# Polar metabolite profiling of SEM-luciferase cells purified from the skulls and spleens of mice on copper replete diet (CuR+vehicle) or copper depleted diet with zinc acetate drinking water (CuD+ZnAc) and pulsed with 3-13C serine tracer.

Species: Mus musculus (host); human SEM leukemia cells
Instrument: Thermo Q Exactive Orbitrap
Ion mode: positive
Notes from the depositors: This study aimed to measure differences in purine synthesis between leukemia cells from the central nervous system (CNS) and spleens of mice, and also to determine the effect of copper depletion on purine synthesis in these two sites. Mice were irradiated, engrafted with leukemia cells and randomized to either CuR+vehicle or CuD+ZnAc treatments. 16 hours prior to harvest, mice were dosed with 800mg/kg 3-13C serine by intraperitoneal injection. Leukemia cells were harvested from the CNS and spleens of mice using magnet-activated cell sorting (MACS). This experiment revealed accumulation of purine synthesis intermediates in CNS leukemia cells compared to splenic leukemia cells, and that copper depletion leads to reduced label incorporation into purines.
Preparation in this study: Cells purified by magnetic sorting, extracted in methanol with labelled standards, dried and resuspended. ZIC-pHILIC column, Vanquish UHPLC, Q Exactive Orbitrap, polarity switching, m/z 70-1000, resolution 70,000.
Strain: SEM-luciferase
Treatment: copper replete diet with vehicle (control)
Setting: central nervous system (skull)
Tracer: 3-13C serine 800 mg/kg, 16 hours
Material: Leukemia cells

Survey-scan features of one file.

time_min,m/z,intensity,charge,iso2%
7.96,680.116,2.3e5,-,-
7.96,154.099,1.8e5,-,-
7.96,159.149,1.7e5,-,-
7.96,454.093,1.7e5,-,-
7.96,429.363,1.5e5,-,-
7.96,118.049,1.2e5,-,-
7.98,386.007,3.0e5,-,-
7.98,214.226,2.1e5,-,-
7.98,116.143,1.7e5,-,-
7.98,90.051,1.5e5,-,-
7.98,316.055,1.4e5,-,-
8.00,286.239,4.4e5,-,-
8.00,695.100,4.3e5,1,-
8.00,146.092,3.9e5,-,-
8.00,300.190,2.8e5,-,-
8.00,210.195,2.5e5,-,-
8.00,73.076,2.4e5,-,-
8.00,97.028,2.3e5,-,-
8.00,463.063,1.8e5,-,-
8.00,273.246,1.8e5,-,-
8.00,626.945,1.7e5,-,-
8.00,136.112,1.7e5,-,-
8.00,277.093,1.6e5,-,-
8.02,314.084,5.3e5,-,-
8.02,437.067,5.2e5,-,-
8.02,143.048,4.2e5,-,-
8.02,236.973,2.2e5,-,-
8.02,233.109,2.0e5,-,-
8.02,179.063,1.9e5,-,-
8.02,280.153,1.8e5,-,-
8.02,377.184,1.6e5,-,-
8.02,117.074,1.2e5,-,-
8.04,495.037,5.0e5,-,-
8.04,480.053,2.6e5,-,-
8.04,353.308,1.6e5,-,-
8.04,228.108,1.5e5,-,-
8.04,211.069,1.3e5,-,-
8.06,215.068,7.9e5,-,-
8.06,169.058,6.8e5,-,-
8.06,686.065,4.7e5,-,-
8.06,166.086,3.0e5,-,-
8.06,396.177,1.8e5,-,-
8.08,598.065,7.7e5,1,-
8.08,116.106,4.7e5,-,-
8.08,426.025,4.5e5,-,-
8.08,367.131,4.0e5,-,-
8.08,473.056,3.7e5,-,-
8.08,138.091,2.5e5,-,-
8.08,465.070,2.1e5,-,-
8.08,151.096,1.8e5,-,-
8.10,583.081,5.1e5,-,-
8.10,521.961,5.1e5,-,-
8.10,723.081,4.8e5,-,-
8.10,543.942,3.2e5,-,-
8.10,280.093,2.9e5,-,-
8.10,811.083,1.8e5,-,-
8.11,458.075,7.9e5,-,-
8.11,351.040,7.9e5,-,-
8.11,125.983,6.3e5,-,-
8.11,149.999,5.4e5,-,-
8.11,147.027,4.7e5,-,-
8.11,708.097,4.4e5,-,-
8.11,268.077,4.2e5,-,-
8.11,574.031,3.2e5,-,-
8.11,313.131,2.8e5,-,-
8.11,646.974,2.5e5,-,-
8.11,149.006,2.4e5,-,-
8.11,322.063,2.3e5,-,-
8.11,750.375,2.0e5,-,-
8.11,71.939,1.9e5,-,-
8.13,582.557,9.5e5,2,-
8.13,914.118,9.3e5,1,-
8.13,824.063,6.7e5,1,-
8.13,163.977,5.8e5,-,-
8.13,876.081,4.6e5,-,-
8.13,393.058,4.1e5,-,-
8.13,656.055,3.5e5,-,-
8.13,73.900,1.8e5,-,-
8.13,83.270,1.5e5,-,-
8.15,73.790,6.4e5,-,-
8.15,645.064,5.0e5,2,-
8.15,73.789,4.9e5,-,-
8.15,130.056,4.7e5,-,-
8.15,707.572,4.7e5,1,-
8.15,648.028,4.6e5,-,-
8.15,173.091,3.5e5,-,-
8.15,185.058,3.3e5,-,-
8.15,132.101,3.0e5,-,-
8.15,531.040,2.7e5,-,-
8.15,770.082,2.3e5,-,-
8.15,637.037,2.2e5,-,-
8.15,71.938,2.0e5,-,-
8.15,138.068,1.9e5,-,-
8.15,110.007,1.8e5,-,-
8.15,288.109,1.8e5,-,-
8.15,130.060,1.6e5,-,-
8.17,427.043,6.1e5,-,-
8.17,538.987,6.0e5,-,-
8.17,270.046,4.7e5,-,-
8.17,106.086,4.1e5,-,-
8.17,189.030,4.1e5,-,-
8.17,476.041,3.9e5,-,-
8.17,278.077,3.9e5,-,-
8.17,324.022,3.5e5,-,-
8.17,130.089,3.2e5,-,-
8.17,252.028,3.0e5,-,-
8.17,239.134,2.6e5,-,-
8.17,80.964,2.6e5,-,-
8.17,275.006,2.1e5,-,-
8.17,73.901,2.0e5,-,-
8.19,394.057,7.9e5,-,-
8.19,444.069,3.1e5,-,-
8.19,413.984,3.0e5,-,-
8.19,89.107,2.8e5,-,-
8.19,560.045,2.7e5,-,-
8.19,585.520,2.3e5,-,-
8.19,611.053,2.1e5,-,-
8.19,771.991,1.7e5,-,-
8.21,130.053,6.9e5,-,-
8.21,126.014,6.0e5,-,-
8.21,125.984,5.5e5,-,-
8.21,258.047,4.9e5,-,-
8.21,147.028,4.7e5,-,-
8.21,542.034,3.5e5,-,-
8.21,266.079,3.3e5,-,-
8.21,130.041,2.9e5,-,-
8.21,387.016,2.9e5,-,-
8.21,135.101,1.6e5,-,-
8.23,229.114,8.4e5,-,-
8.23,333.093,6.7e5,-,-
8.23,131.046,5.7e5,-,-
8.23,316.046,3.9e5,-,-
8.23,130.009,2.8e5,-,-
8.23,227.209,2.6e5,-,-
8.23,193.053,2.3e5,-,-
8.23,139.119,1.5e5,-,-
8.23,300.190,1.5e5,-,-
8.25,147.125,4.8e5,-,-
8.27,190.118,8.7e5,-,-
8.27,147.084,8.5e5,-,-
8.27,130.043,6.0e5,-,-
8.27,148.082,5.7e5,-,-
8.27,255.010,3.2e5,-,-
8.27,145.060,1.6e5,-,-
8.29,95.012,8.9e5,-,-
8.29,220.078,6.2e5,-,-
8.29,147.086,4.3e5,-,-
8.29,111.007,3.0e5,-,-
8.29,149.082,2.9e5,-,-
8.29,314.096,2.6e5,-,-
8.29,214.178,2.1e5,-,-
8.29,150.026,1.5e5,-,-
8.29,144.138,1.2e5,-,-
8.29,115.039,1.2e5,-,-
8.31,339.329,8.2e5,-,-
8.31,178.042,7.3e5,-,-
8.31,130.045,6.5e5,-,-
8.31,261.137,5.6e5,-,-
8.31,486.042,5.1e5,-,-
8.31,552.066,4.8e5,-,-
8.31,324.079,4.6e5,-,-
8.31,154.086,4.6e5,-,-
8.31,388.992,4.2e5,-,-
8.31,338.071,3.4e5,-,-
8.31,253.086,2.8e5,-,-
8.31,146.044,2.5e5,-,-
8.31,386.073,2.4e5,-,-
8.31,250.049,2.2e5,-,-
8.31,128.034,2.1e5,-,-
8.31,248.071,2.1e5,-,-
8.31,118.049,2.0e5,-,-
8.31,133.068,1.8e5,-,-
8.31,363.046,1.8e5,-,-
8.31,164.084,1.6e5,-,-
8.31,216.083,1.4e5,-,-
8.31,298.085,1.4e5,-,-
8.31,272.164,1.3e5,-,-
8.32,206.064,3.7e5,-,-
8.32,218.063,3.2e5,-,-
8.32,344.050,2.3e5,-,-
8.32,186.087,1.5e5,-,-
8.34,237.002,2.9e5,-,-
8.34,174.127,1.5e5,-,-
8.34,533.354,1.2e5,-,-
8.36,365.087,8.5e5,-,-
8.36,210.059,5.6e5,-,-
8.36,113.023,4.8e5,-,-
8.36,377.010,3.0e5,-,-
8.36,370.079,2.8e5,-,-
8.36,147.065,2.4e5,-,-
8.36,301.103,2.0e5,-,-
8.36,428.114,2.0e5,-,-
8.36,178.070,1.9e5,-,-
8.36,179.043,1.7e5,-,-
8.36,258.137,1.7e5,-,-
8.36,312.103,1.5e5,-,-
8.36,202.179,1.2e5,-,-
8.38,276.062,9.4e5,-,-
8.38,360.133,5.8e5,-,-
8.38,333.055,4.2e5,-,-
8.38,198.052,4.1e5,-,-
8.38,321.065,2.9e5,-,-
8.38,178.122,2.7e5,-,-
8.38,215.064,2.0e5,-,-
8.38,230.023,2.0e5,-,-
8.38,205.084,2.0e5,-,-
8.38,259.085,1.8e5,-,-
8.38,459.047,1.6e5,-,-
8.38,143.081,1.4e5,-,-
8.40,323.131,6.3e5,-,-
8.40,398.991,6.2e5,-,-
8.40,228.087,5.8e5,-,-
8.40,377.068,5.1e5,-,-
8.40,159.028,3.0e5,-,-
8.40,101.016,2.1e5,-,-
8.40,193.158,1.8e5,-,-
8.40,192.069,1.3e5,-,-
8.40,297.123,1.3e5,-,-
8.40,209.152,1.2e5,-,-
8.42,333.088,4.7e5,-,-
8.42,477.052,2.4e5,-,-
8.42,374.022,2.4e5,-,-
8.42,354.971,1.9e5,-,-
8.42,167.081,1.4e5,-,-
8.42,198.184,1.3e5,-,-
8.44,218.082,4.4e5,-,-
8.44,166.070,3.3e5,-,-
8.44,375.034,3.2e5,-,-
8.44,176.055,2.2e5,-,-
8.44,173.055,2.2e5,-,-
8.44,419.088,2.2e5,-,-
8.44,204.085,2.0e5,-,-
8.44,460.990,1.4e5,-,-
8.46,257.071,7.6e5,-,-
8.46,276.989,4.9e5,-,-
8.46,329.048,4.4e5,-,-
8.46,190.070,4.2e5,-,-
8.46,224.056,3.4e5,-,-
8.46,138.054,2.6e5,-,-
8.46,434.994,2.6e5,-,-
8.46,433.070,2.5e5,-,-
8.46,211.069,2.0e5,-,-
8.46,472.100,1.7e5,-,-
8.46,354.113,1.2e5,-,-
8.46,183.076,1.0e5,-,-
8.48,348.073,5.1e5,-,-
8.48,347.042,4.2e5,-,-
8.48,157.060,3.3e5,-,-
8.48,284.070,3.1e5,-,-
8.48,168.043,3.0e5,-,-
8.48,74.023,2.8e5,-,-
8.48,275.080,2.1e5,-,-
8.48,361.155,1.8e5,-,-
8.48,539.004,1.6e5,-,-
8.48,345.026,1.5e5,-,-
8.50,290.077,7.0e5,-,-
8.50,342.087,7.0e5,-,-
8.50,308.086,4.5e5,-,-
8.50,291.059,3.3e5,-,-
8.50,301.041,2.9e5,-,-
8.50,245.071,2.9e5,-,-
8.50,239.061,2.6e5,-,-
8.50,397.998,2.5e5,-,-
8.50,173.200,1.9e5,-,-
8.50,128.143,1.9e5,-,-
8.50,289.045,1.7e5,-,-
8.50,444.109,1.5e5,-,-
8.52,250.086,9.3e5,-,-
8.52,294.073,8.5e5,-,-
8.52,551.038,4.6e5,1,-
8.52,415.062,3.2e5,-,-
8.52,365.978,2.7e5,-,-
8.52,412.019,2.4e5,-,-
8.52,300.190,2.3e5,-,-
8.53,247.086,8.0e5,-,-
8.53,416.045,7.4e5,-,-
8.53,538.010,3.3e5,-,-
8.53,196.060,3.0e5,-,-
8.53,155.042,3.0e5,-,-
8.53,115.050,2.9e5,-,-
8.53,522.019,2.8e5,-,-
8.53,73.273,2.7e5,-,-
8.53,281.052,2.7e5,-,-
8.53,722.475,2.6e5,-,-
8.53,471.005,2.6e5,-,-
8.53,214.069,2.0e5,-,-
8.55,508.077,6.6e5,-,-
8.55,224.073,6.6e5,-,-
8.55,221.000,4.7e5,-,-
8.55,490.061,4.1e5,-,-
8.55,498.079,2.8e5,-,-
8.57,456.034,7.8e5,-,-
8.57,104.109,7.7e5,-,-
8.57,80.049,3.1e5,-,-
8.57,75.031,2.6e5,-,-
8.59,104.079,4.2e5,-,-
8.61,136.063,9.2e5,-,-
8.61,587.101,8.9e5,-,-
8.61,85.028,8.8e5,-,-
8.61,529.025,6.8e5,-,-
8.61,462.038,5.9e5,-,-
8.63,172.060,7.5e5,-,-
8.63,493.044,5.7e5,-,-
8.63,535.029,5.5e5,-,-
8.63,255.040,5.0e5,-,-
8.65,667.051,8.4e5,-,-
8.65,661.047,8.2e5,-,-
8.65,105.104,6.6e5,-,-
8.65,118.061,4.2e5,-,-
8.65,346.046,3.7e5,-,-
8.65,91.713,3.7e5,-,-
8.65,273.067,3.6e5,-,-
8.65,860.095,3.4e5,-,-
8.65,130.090,3.4e5,-,-
8.65,660.045,3.3e5,-,-
8.65,712.008,3.2e5,-,-
8.65,754.111,3.1e5,-,-
8.67,713.039,7.9e5,-,-
8.67,959.139,7.7e5,1,-
8.67,923.207,5.5e5,-,-
8.67,798.129,5.0e5,-,-
8.67,104.078,3.8e5,-,-
8.67,104.135,3.6e5,-,-
8.67,130.089,3.3e5,-,-
8.67,295.101,3.0e5,-,-
8.67,287.045,3.0e5,-,-
8.67,315.203,2.8e5,-,-
8.67,91.713,2.8e5,-,-
8.67,78.765,2.6e5,-,-
8.69,148.046,5.2e5,-,-
8.69,335.023,4.2e5,-,-
8.69,828.139,4.0e5,-,-
8.69,468.105,3.6e5,-,-
8.69,252.077,2.8e5,-,-
8.69,584.111,2.8e5,-,-
8.69,810.474,2.5e5,-,-
8.69,75.031,2.4e5,-,-
8.71,271.069,5.8e5,-,-
8.71,384.095,5.5e5,-,-
8.71,349.001,3.7e5,-,-
8.72,834.143,7.0e5,-,-
8.72,351.135,6.4e5,-,-
8.72,98.984,5.8e5,-,-
8.72,653.075,5.7e5,-,-
8.72,844.153,4.4e5,-,-
8.72,390.062,4.1e5,-,-
8.72,184.056,3.6e5,-,-
8.72,86.096,3.3e5,-,-
8.74,552.071,7.0e5,1,-
8.74,192.024,5.7e5,-,-
8.74,106.111,4.0e5,-,-
8.74,420.309,3.8e5,-,-
8.74,148.075,3.4e5,-,-
8.74,242.072,2.9e5,-,-
8.74,388.124,2.6e5,-,-
8.74,431.094,2.6e5,-,-
8.76,546.066,6.2e5,-,-
8.76,681.166,5.6e5,-,-
8.76,394.331,3.9e5,-,-
8.76,374.085,3.4e5,-,-
8.78,713.155,8.5e5,-,-
8.78,711.006,6.4e5,-,-
8.78,476.134,4.9e5,-,-
8.78,516.119,4.7e5,-,-
8.78,170.092,4.6e5,-,-
8.78,714.042,4.1e5,-,-
8.78,536.057,3.8e5,-,-
8.78,377.147,3.6e5,-,-
8.78,438.195,3.1e5,-,-
8.78,506.108,2.1e5,-,-
8.78,205.189,2.0e5,-,-
8.80,104.110,8.0e5,-,-
8.80,242.122,7.3e5,-,-
8.80,280.093,4.7e5,-,-
8.80,70.064,3.0e5,-,-
8.80,344.211,2.7e5,-,-
8.80,120.101,2.7e5,-,-
8.80,144.138,1.7e5,-,-
8.82,184.004,7.2e5,-,-
8.82,476.106,5.4e5,-,-
8.82,104.111,4.5e5,-,-
8.82,421.088,3.7e5,-,-
8.82,464.053,3.7e5,-,-
8.82,164.066,3.5e5,-,-
8.82,389.101,3.4e5,-,-
8.82,280.153,2.7e5,-,-
8.82,214.089,2.5e5,-,-
8.82,220.078,2.5e5,-,-
8.82,89.107,2.5e5,-,-
8.82,251.179,2.3e5,-,-
8.82,386.143,2.1e5,-,-
8.84,184.086,5.6e5,-,-
8.84,488.328,4.8e5,-,-
8.84,162.072,2.4e5,-,-
8.84,446.043,2.3e5,-,-
8.84,254.013,2.3e5,-,-
8.84,343.279,1.8e5,-,-
8.86,180.086,8.6e5,-,-
8.86,104.102,7.8e5,-,-
8.86,222.026,7.7e5,-,-
